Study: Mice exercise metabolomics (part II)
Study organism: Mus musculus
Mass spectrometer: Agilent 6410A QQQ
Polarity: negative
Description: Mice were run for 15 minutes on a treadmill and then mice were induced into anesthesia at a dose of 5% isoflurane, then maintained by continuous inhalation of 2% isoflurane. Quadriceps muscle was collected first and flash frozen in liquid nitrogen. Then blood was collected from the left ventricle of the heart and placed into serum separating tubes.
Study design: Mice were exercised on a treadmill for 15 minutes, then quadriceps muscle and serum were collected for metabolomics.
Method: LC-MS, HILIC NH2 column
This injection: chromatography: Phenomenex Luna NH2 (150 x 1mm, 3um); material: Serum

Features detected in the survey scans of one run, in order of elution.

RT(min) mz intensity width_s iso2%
6.17 387.194 1.2e3 15 -
6.17 173.049 1.2e3 10 -
6.17 186.978 1.1e3 34 -
6.17 224.922 1.1e3 47 -
6.19 128.039 3.8e3 46 -
6.19 130.996 1.6e3 95 -
6.19 215.132 1.2e3 15 -
6.19 359.183 1.1e3 12 -
6.19 156.956 1.0e3 25 -
6.21 906.530 2.7e3 14 -
6.21 887.563 1.1e3 11 -
6.22 173.096 3.5e3 13 -
6.22 866.594 1.5e3 13 -
6.22 180.997 1.2e3 7 -
6.24 271.095 2.1e3 37 -
6.24 136.038 1.8e3 20 -
6.24 288.083 1.6e3 23 -
6.24 275.119 1.3e3 8 -
6.26 870.621 3.2e3 13 -
6.26 863.560 2.1e3 17 -
6.26 177.046 2.0e3 39 -
6.26 866.583 1.6e3 12 -
6.26 300.120 1.3e3 9 -
6.26 868.605 1.0e3 16 -
6.27 864.573 2.2e3 16 -
6.27 904.510 2.1e3 11 -
6.27 211.072 1.5e3 27 -
6.27 858.616 1.3e3 12 -
6.27 187.104 1.1e3 13 -
6.29 645.309 1.9e3 14 -
6.29 902.498 1.9e3 10 -
6.29 286.103 1.4e3 29 -
6.29 185.089 1.2e3 10 -
6.29 159.070 1.2e3 13 -
6.29 417.220 1.1e3 11 -
6.31 82.957 2.2e3 10 -
6.32 345.163 1.3e3 7 -
6.32 225.081 1.2e3 7 -
6.32 174.959 1.1e3 24 -
6.32 535.282 1.1e3 7 -
6.34 860.544 3.7e3 14 -
6.36 643.293 3.4e3 15 -
6.36 169.089 1.3e3 19 -
6.37 206.012 1.3e3 13 -
6.37 421.218 1.2e3 20 -
6.37 280.987 1.2e3 22 -
6.39 284.268 1.8e3 14 -
6.39 259.121 1.4e3 14 -
6.39 343.180 1.1e3 7 -
6.41 872.487 3.7e3 21 -
6.41 159.105 2.4e3 11 -
6.41 213.149 1.9e3 6 -
6.41 213.186 1.8e3 18 -
6.41 285.179 1.7e3 8 -
6.41 987.580 1.5e3 22 -
6.41 461.240 1.2e3 37 -
6.41 375.183 1.2e3 5 -
6.41 286.095 1.1e3 7 -
6.42 256.240 3.1e3 58 -
6.42 121.032 1.8e3 23 -
6.42 187.100 1.3e3 16 -
6.44 840.569 2.8e3 17 -
6.44 279.236 1.3e3 27 -
6.44 155.107 1.2e3 20 -
6.46 227.204 3.5e3 31 -
6.46 621.306 2.1e3 23 -
6.46 387.206 1.3e3 11 -
6.46 493.260 1.3e3 15 -
6.46 225.162 1.2e3 19 -
6.46 371.192 1.1e3 9 -
6.47 842.590 2.7e3 17 -
6.47 126.908 2.0e3 17 -
6.47 177.093 1.5e3 13 -
6.47 359.183 1.5e3 7 -
6.47 225.098 1.1e3 14 -
6.47 415.222 1.1e3 7 -
6.49 747.497 2.8e3 17 29
6.49 185.156 1.6e3 71 -
6.49 419.232 1.4e3 14 -
6.49 417.235 1.4e3 9 -
6.49 874.496 1.4e3 23 -
6.49 157.089 1.2e3 9 -
6.49 409.216 1.1e3 20 -
6.51 253.220 3.0e3 60 -
6.51 297.247 1.5e3 11 -
6.51 463.235 1.4e3 21 -
6.51 405.214 1.3e3 14 -
6.51 416.761 1.1e3 14 -
6.51 325.193 1.1e3 10 -
6.52 199.173 2.6e3 82 -
6.52 287.220 2.2e3 7 -
6.52 347.175 1.7e3 86 -
6.52 431.234 1.5e3 8 -
6.52 331.162 1.4e3 18 -
6.54 473.277 1.8e3 46 -
6.54 433.232 1.5e3 13 -
6.54 363.182 1.1e3 12 -
6.54 491.269 1.0e3 13 -
6.56 389.197 1.9e3 24 -
6.56 331.156 1.4e3 14 -
6.56 449.239 1.3e3 17 -
6.56 357.195 1.3e3 18 -
6.56 211.135 1.1e3 33 -
6.57 816.573 3.5e3 12 -
6.57 597.311 2.2e3 14 -
6.57 269.243 1.7e3 9 -
6.57 317.167 1.6e3 8 -
6.57 505.266 1.3e3 44 -
6.57 239.114 1.0e3 8 -
6.59 259.125 3.7e3 10 -
6.59 373.193 1.9e3 35 -
6.59 852.487 1.6e3 15 -
6.59 225.165 1.2e3 15 -
6.61 253.222 2.7e3 6 -
6.61 373.189 1.9e3 21 -
6.61 447.236 1.5e3 24 -
6.61 477.249 1.4e3 22 -
6.61 169.093 1.3e3 6 -
6.61 351.213 1.0e3 19 -
6.62 259.123 3.1e3 21 -
6.62 792.520 2.5e3 12 22
6.62 331.252 1.3e3 13 -
6.62 157.012 1.3e3 6 -
6.62 475.260 1.2e3 10 -
6.62 479.253 1.2e3 11 -
6.62 393.212 1.1e3 23 -
6.62 802.557 1.0e3 10 -
6.64 213.186 1.5e3 14 -
6.64 110.979 1.4e3 12 -
6.64 595.300 1.3e3 14 -
6.64 125.099 1.3e3 17 -
6.64 449.231 1.3e3 6 -
6.64 143.073 1.2e3 23 -
6.64 141.094 1.2e3 16 -
6.64 331.245 1.0e3 18 -
6.66 772.548 1.9e3 12 -
6.66 243.121 1.9e3 10 -
6.66 333.162 1.6e3 39 -
6.66 284.270 1.5e3 8 -
6.66 297.249 1.4e3 13 -
6.66 157.007 1.1e3 12 -
6.66 279.237 1.0e3 8 -
6.67 571.293 2.3e3 14 -
6.67 271.101 2.0e3 12 -
6.67 391.204 1.6e3 27 -
6.67 452.140 1.5e3 9 -
6.67 213.152 1.5e3 11 -
6.67 330.197 1.3e3 6 -
6.67 445.231 1.1e3 7 -
6.69 243.048 2.1e3 11 -
6.69 403.219 1.9e3 18 -
6.69 155.074 1.8e3 103 -
6.69 473.282 1.7e3 16 -
6.69 331.168 1.5e3 12 -
6.69 224.168 1.2e3 40 -
6.69 361.190 1.2e3 22 -
6.69 371.189 1.2e3 11 -
6.69 307.190 1.0e3 7 -
6.71 317.162 1.8e3 63 -
6.71 359.179 1.8e3 10 -
6.71 375.188 1.5e3 8 -
6.71 826.503 1.3e3 11 -
6.71 145.053 1.1e3 24 -
6.71 818.530 1.1e3 9 -
6.71 239.121 1.1e3 7 -
6.72 243.125 2.1e3 13 -
6.72 169.089 1.4e3 22 -
6.72 773.542 1.0e3 16 -
6.74 127.043 1.3e3 11 -
6.74 405.207 1.2e3 43 -
6.74 465.239 1.1e3 30 -
6.74 87.012 1.1e3 63 -
6.76 241.219 3.1e3 96 -
6.76 293.182 1.9e3 16 -
6.76 345.167 1.5e3 19 -
6.76 804.487 1.2e3 17 -
6.76 407.205 1.2e3 7 -
6.77 784.514 3.5e3 12 -
6.77 774.533 2.9e3 10 17
6.77 265.152 2.8e3 88 -
6.77 174.961 1.2e3 22 -
6.79 173.098 3.4e3 31 -
6.79 137.027 2.4e3 9 -
6.79 247.059 2.0e3 9 -
6.79 870.526 1.5e3 11 -
6.79 185.088 1.5e3 14 -
6.79 161.051 1.2e3 21 -
6.79 744.521 1.1e3 9 54
6.79 231.092 1.1e3 14 -
6.79 401.212 1.0e3 8 -
6.79 277.136 1.0e3 12 -
6.81 215.097 2.1e3 25 -
6.81 152.047 1.8e3 19 -
6.81 275.118 1.5e3 22 -
6.81 330.984 1.0e3 28 -
6.82 227.207 3.2e3 11 -
6.82 270.213 2.7e3 6 -
6.82 435.229 1.2e3 15 -
6.82 211.080 1.1e3 6 -
6.82 253.023 1.1e3 7 -
